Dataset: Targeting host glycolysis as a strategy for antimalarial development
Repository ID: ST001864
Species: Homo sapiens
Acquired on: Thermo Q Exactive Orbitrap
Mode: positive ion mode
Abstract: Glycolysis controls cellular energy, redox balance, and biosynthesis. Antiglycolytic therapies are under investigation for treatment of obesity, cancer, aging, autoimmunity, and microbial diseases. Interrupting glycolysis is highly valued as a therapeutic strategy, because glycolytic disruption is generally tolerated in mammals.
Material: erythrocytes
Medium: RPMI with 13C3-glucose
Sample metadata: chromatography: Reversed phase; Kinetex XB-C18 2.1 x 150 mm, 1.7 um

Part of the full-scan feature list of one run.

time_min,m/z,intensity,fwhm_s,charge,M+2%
1.35,166.501,1.5e6,12,-,-
1.35,137.504,1.2e6,7,-,-
1.35,154.993,1.2e6,12,-,-
1.35,230.959,1.2e6,9,-,-
1.35,248.932,8.9e5,6,-,-
1.35,277.950,8.9e5,5,-,-
1.35,138.998,8.6e5,4,-,-
1.35,129.013,8.1e5,7,-,-
1.35,105.981,8.0e5,2,-,-
1.35,308.973,7.4e5,6,-,-
1.35,155.991,7.3e5,7,-,-
1.35,252.108,6.5e5,5,-,-
1.35,148.992,6.4e5,10,-,-
1.35,250.928,6.2e5,6,-,-
1.35,264.968,6.2e5,7,-,-
1.35,506.370,5.5e5,6,-,-
1.35,279.946,4.8e5,2,-,-
1.35,146.490,4.6e5,6,-,-
1.35,283.897,4.4e5,3,-,-
1.35,153.959,4.3e5,7,-,-
1.35,129.490,3.5e5,16,-,-
1.36,81.018,2.1e8,6,1,1
1.36,287.978,6.0e6,12,1,10
1.36,160.497,3.2e6,7,-,-
1.36,157.515,1.9e6,12,-,-
1.36,213.963,1.9e6,11,-,-
1.36,291.929,1.1e6,7,-,-
1.36,228.965,1.1e6,10,-,-
1.36,259.983,1.1e6,7,-,-
1.36,154.487,1.1e6,11,-,-
1.36,191.978,1.1e6,10,-,-
1.36,215.958,8.0e5,10,-,-
1.36,281.900,6.3e5,5,-,-
1.36,168.020,5.7e5,11,-,-
1.36,265.930,4.6e5,3,-,-
1.36,212.955,4.6e5,6,-,-
1.36,285.983,4.3e5,4,-,-
1.36,219.010,4.3e5,4,-,-
1.36,137.476,3.9e5,8,-,-
1.36,178.971,3.8e5,4,-,-
1.37,176.009,3.6e6,15,-,-
1.37,97.995,1.3e6,12,-,-
1.37,185.993,9.4e5,12,-,-
1.37,168.485,9.0e5,8,-,-
1.37,145.490,8.7e5,7,-,-
1.37,127.979,5.9e5,5,-,-
1.37,158.513,5.4e5,4,-,-
1.37,166.489,4.7e5,7,-,-
1.37,230.966,4.0e5,4,-,-
1.38,153.489,3.6e6,11,-,-
1.38,271.188,4.7e5,13,-,-
1.38,161.027,4.6e5,10,-,-
1.38,152.491,4.0e5,5,-,-
1.38,204.000,3.6e5,5,-,-
1.39,79.022,3.8e9,7,1,-
1.39,317.115,5.4e5,3,-,-
1.39,127.513,4.4e5,9,-,-
1.39,287.162,3.6e5,11,-,-
1.39,207.969,3.5e5,6,-,-
1.40,473.119,1.6e6,7,1,-
1.40,112.051,5.9e5,6,-,-
1.41,116.035,2.2e6,6,-,-
1.41,168.962,6.8e5,7,-,-
1.41,295.044,3.9e5,4,-,-
1.42,134.045,2.3e7,7,1,1
1.42,88.040,3.3e6,7,-,-
1.42,342.984,1.4e6,6,-,-
1.42,74.025,1.0e6,8,-,-
1.42,328.019,7.0e5,4,-,-
1.42,267.978,5.4e5,4,-,-
1.42,319.001,5.4e5,7,-,-
1.42,212.059,4.4e5,3,-,-
1.42,250.006,4.2e5,4,-,-
1.43,240.987,4.1e6,12,-,-
1.43,245.968,3.3e6,11,-,-
1.43,162.974,1.5e6,22,-,-
1.43,107.000,1.3e6,19,-,-
1.43,157.041,8.4e5,20,-,-
1.43,172.977,7.0e5,4,-,-
1.43,78.995,4.6e5,13,-,-
1.44,88.077,1.5e6,4,-,-
1.44,76.076,1.1e6,3,-,-
1.44,101.072,9.2e5,4,-,-
1.44,76.040,8.3e5,4,-,-
1.44,128.951,7.1e5,4,-,-
1.44,79.001,6.9e5,5,-,-
1.44,117.103,6.8e5,4,-,-
1.44,75.056,5.0e5,5,-,-
1.44,242.983,3.9e5,6,-,-
1.44,129.102,3.6e5,4,-,-
1.45,263.934,9.7e5,8,-,-
1.45,427.095,6.7e5,6,-,-
1.45,83.022,4.6e5,13,-,-
1.46,273.963,7.1e6,14,1,17
1.46,79.030,2.6e6,7,-,-
1.46,116.006,8.6e5,5,-,-
1.46,247.963,5.9e5,7,-,-
1.46,406.005,3.8e5,6,-,-
1.47,135.102,4.1e5,3,-,-
1.48,81.020,9.8e5,14,-,-
1.49,79.043,8.0e5,5,-,-
1.50,123.056,5.1e6,6,-,-
1.50,79.037,7.6e5,8,-,-
1.50,271.967,4.3e5,9,-,-
1.51,81.018,1.3e8,3,-,-
1.52,100.076,6.0e6,24,-,-
1.52,79.038,4.1e5,8,-,-
1.53,256.960,7.1e7,3,1,6
1.53,144.988,5.0e7,3,-,-
1.53,178.946,3.1e7,3,1,4
1.53,246.931,1.8e7,3,-,-
1.53,150.951,1.6e7,3,1,7
1.53,123.056,1.2e7,2,1,-
1.53,113.964,1.1e7,4,1,-
1.53,196.957,9.0e6,3,-,-
1.53,219.973,8.5e6,3,-,-
1.53,141.959,8.0e6,3,1,-
1.53,145.986,5.7e6,3,-,-
1.53,134.956,5.5e6,3,-,-
1.53,301.957,4.7e6,28,1,11
1.53,254.964,4.6e6,2,-,-
1.53,126.494,4.2e6,4,-,-
1.53,159.969,3.5e6,3,-,-
1.53,182.985,3.4e6,3,-,-
1.53,143.990,3.2e6,3,-,-
1.53,146.986,2.9e6,2,-,-
1.53,260.956,2.9e6,3,-,-
1.53,79.029,2.9e6,6,-,-
1.53,168.962,2.8e6,3,-,-
1.53,186.928,2.8e6,2,-,-
1.53,209.944,2.7e6,3,-,-
1.53,145.490,2.3e6,2,-,-
1.53,259.939,2.3e6,2,-,-
1.53,191.978,2.1e6,4,-,-
1.53,228.965,2.0e6,3,-,-
1.53,255.963,1.9e6,3,-,-
1.53,131.974,1.9e6,5,-,-
1.53,176.951,1.9e6,2,-,-
1.53,165.501,1.8e6,4,-,-
1.53,281.900,1.8e6,3,-,-
1.53,131.930,1.8e6,4,-,-
1.53,149.941,1.7e6,3,-,-
1.53,89.508,1.5e6,3,-,-
1.53,269.968,1.5e6,3,-,-
1.53,221.973,1.4e6,4,-,-
1.53,185.965,1.4e6,4,-,-
1.53,114.987,1.4e6,2,-,-
1.53,167.954,1.3e6,7,-,-
1.53,145.487,1.3e6,4,-,-
1.53,166.501,1.1e6,4,-,-
1.53,150.058,1.1e6,2,-,-
1.53,283.897,1.0e6,3,-,-
1.53,277.906,9.7e5,2,-,-
1.53,116.972,9.7e5,8,-,-
1.53,211.940,9.4e5,3,-,-
1.53,148.956,9.4e5,2,-,-
1.53,261.936,9.4e5,3,-,-
1.53,198.957,9.4e5,3,-,-
1.53,137.476,9.2e5,4,-,-
1.53,140.951,8.9e5,8,-,-
1.53,287.934,8.4e5,2,-,-
1.53,175.983,8.3e5,3,-,-
1.53,177.949,8.1e5,4,-,-
1.53,170.914,8.0e5,2,-,-
1.53,152.967,7.6e5,2,-,-
1.53,188.925,7.4e5,3,-,-
1.53,247.931,7.2e5,2,-,-
1.53,223.968,7.2e5,3,-,-
1.53,118.943,7.0e5,2,-,-
1.53,111.969,6.6e5,3,-,-
1.53,135.500,6.5e5,4,-,-
1.53,279.903,6.5e5,2,-,-
1.53,250.928,6.4e5,3,-,-
1.53,237.960,6.2e5,5,-,-
1.53,179.954,6.1e5,2,-,-
1.53,151.937,6.0e5,3,-,-
1.53,155.991,5.9e5,3,-,-
1.53,194.961,5.4e5,2,-,-
1.53,154.947,5.4e5,5,-,-
1.53,127.495,5.3e5,4,-,-
1.53,182.942,5.3e5,2,-,-
1.53,72.938,5.2e5,3,-,-
1.53,212.955,4.9e5,3,-,-
1.53,190.499,4.9e5,4,-,-
1.53,139.963,4.9e5,2,-,-
1.53,153.959,4.8e5,4,-,-
1.53,174.953,4.8e5,3,-,-
1.53,267.035,4.8e5,2,-,-
1.53,181.926,4.8e5,3,-,-
1.53,230.965,4.7e5,4,-,-
1.53,200.952,4.7e5,3,-,-
1.53,147.984,4.6e5,3,-,-
1.53,240.918,4.6e5,2,-,-
1.53,146.487,4.6e5,3,-,-
1.53,262.953,4.5e5,3,-,-
1.53,217.977,4.5e5,2,-,-
1.53,133.927,4.2e5,3,-,-
1.53,198.952,4.2e5,2,-,-
1.53,170.918,4.1e5,4,-,-
1.53,373.887,4.1e5,3,-,-
1.53,289.931,4.1e5,3,-,-
1.53,109.001,3.8e5,5,-,-
1.53,162.952,3.8e5,2,-,-
1.53,127.492,3.7e5,3,-,-
1.53,221.968,3.6e5,3,-,-
1.53,241.973,3.6e5,5,-,-
1.53,222.952,3.5e5,4,-,-
1.54,98.513,2.2e6,4,-,-
1.54,172.956,1.8e6,3,-,-
1.54,154.990,1.6e6,4,-,-
1.54,117.006,1.5e6,3,-,-
1.54,139.988,1.0e6,10,-,-
1.54,126.972,6.1e5,3,-,-
1.54,128.514,5.0e5,3,-,-
1.54,186.943,4.8e5,10,-,-
1.54,191.954,4.6e5,3,-,-
1.54,118.006,4.4e5,9,-,-
1.56,110.020,5.9e5,4,-,-
1.57,127.513,5.3e5,6,-,-
1.57,208.980,3.5e5,11,-,-
1.58,299.962,3.5e5,8,-,-
1.59,79.022,2.1e9,5,-,-
1.59,236.975,4.3e5,13,-,-
1.60,182.081,1.3e6,9,-,-
1.60,136.076,6.0e5,11,-,-
1.60,340.871,6.0e5,9,-,-
1.61,132.102,1.1e7,14,-,-
1.61,195.949,6.9e6,18,-,-
1.61,81.026,4.7e6,14,-,-
1.61,223.944,4.4e6,12,1,-
1.61,86.097,3.7e6,14,-,-
1.61,88.507,8.8e5,36,-,-
1.61,172.977,7.6e5,10,-,-
1.61,213.959,4.9e5,7,-,-
1.61,193.953,4.0e5,10,-,-
1.61,165.055,3.7e5,4,-,-
1.62,135.945,7.9e5,3,-,-
1.62,180.984,6.7e5,14,-,-
1.62,338.102,6.5e5,6,-,-
1.62,303.883,4.2e5,5,-,-
1.62,204.000,4.0e5,26,-,-
1.65,133.105,6.3e5,14,-,-
1.65,93.038,5.8e5,14,-,-
1.65,91.022,5.1e5,18,-,-
1.66,320.091,3.0e6,4,1,5
1.67,79.022,1.8e9,7,-,-
1.71,290.135,1.5e6,6,1,-
1.71,97.512,1.0e6,48,-,-
1.71,230.983,4.4e5,10,-,-
1.71,233.059,4.0e5,8,-,-
1.73,81.020,5.1e5,13,-,-
1.74,308.091,5.8e7,8,1,5
1.74,179.049,8.8e5,9,-,-
1.74,267.970,8.0e5,10,-,-
1.74,330.073,5.9e5,9,-,-
1.74,439.017,5.6e5,9,-,-
1.74,311.996,4.9e5,8,-,-
1.74,615.175,4.2e5,6,-,-
1.74,81.015,4.2e5,11,-,-
1.74,98.513,3.9e5,3,-,-
1.74,165.938,3.7e5,10,-,-
1.75,79.022,1.4e9,4,-,-
1.76,113.964,2.6e6,14,1,-
1.76,233.982,1.6e6,7,1,-
1.76,236.992,3.8e5,6,-,-
1.79,79.030,6.8e5,6,-,-
1.80,114.092,2.3e6,35,-,-
1.83,79.022,1.2e9,4,-,-
1.83,100.015,5.3e5,21,-,-
1.84,123.056,2.9e6,14,-,-
1.86,279.159,2.2e6,13,1,-
1.87,109.020,7.3e5,39,-,-
1.88,158.961,4.3e6,8,-,-
1.90,79.022,1.1e9,6,-,-
1.90,98.513,3.8e5,4,-,-
1.91,100.015,5.4e5,3,-,-
1.94,100.015,7.0e5,6,-,-
1.96,79.029,6.6e5,10,-,-
1.98,348.070,2.2e6,24,1,-
1.99,79.028,6.2e5,5,-,-
2.02,79.022,7.9e8,6,-,-
2.03,81.018,3.7e7,8,-,-
2.03,81.521,6.0e5,57,-,-
2.10,79.022,5.7e8,14,-,-
2.12,79.022,6.2e8,2,-,-
2.12,70.014,9.8e5,61,-,-
2.16,79.030,3.8e5,8,-,-
2.16,100.015,3.7e5,6,-,-
2.20,81.018,2.8e7,12,-,-
2.23,74.061,9.9e6,43,-,-
2.24,81.026,9.9e5,5,-,-
2.29,74.061,8.9e6,3,-,-
2.30,130.050,1.9e6,25,1,-
2.30,274.092,5.1e5,28,-,-
2.31,81.026,9.7e5,19,-,-
2.34,79.022,3.6e8,6,-,-
2.38,79.019,1.4e6,5,-,-
2.39,74.061,9.7e6,2,-,-
2.40,100.076,9.4e6,74,-,-
2.40,135.945,1.2e6,20,-,-
2.40,163.940,6.8e5,19,-,-
2.40,143.959,6.7e5,19,-,-
2.40,161.970,6.1e5,58,-,-
2.40,153.956,4.0e5,44,-,-
2.41,74.061,1.1e7,9,-,-
2.44,79.022,2.6e8,3,-,-
2.46,79.022,3.6e8,9,-,-
2.50,307.585,3.5e5,23,-,-
2.56,307.083,1.6e6,24,-,-
2.57,79.022,2.4e8,3,-,-
2.59,79.022,2.4e8,5,-,-
2.63,79.022,2.2e8,10,-,-
2.65,166.086,3.2e6,27,-,-
2.65,120.081,2.7e6,27,-,-
2.66,74.061,8.7e6,10,-,-
2.77,74.061,7.4e6,3,-,-
2.79,100.076,8.8e6,4,-,-
2.83,79.022,1.8e8,8,-,-
2.87,79.024,1.5e6,9,-,-
2.93,100.076,1.0e7,7,-,-
2.93,74.061,8.7e6,8,-,-
2.96,81.018,8.6e6,4,-,-
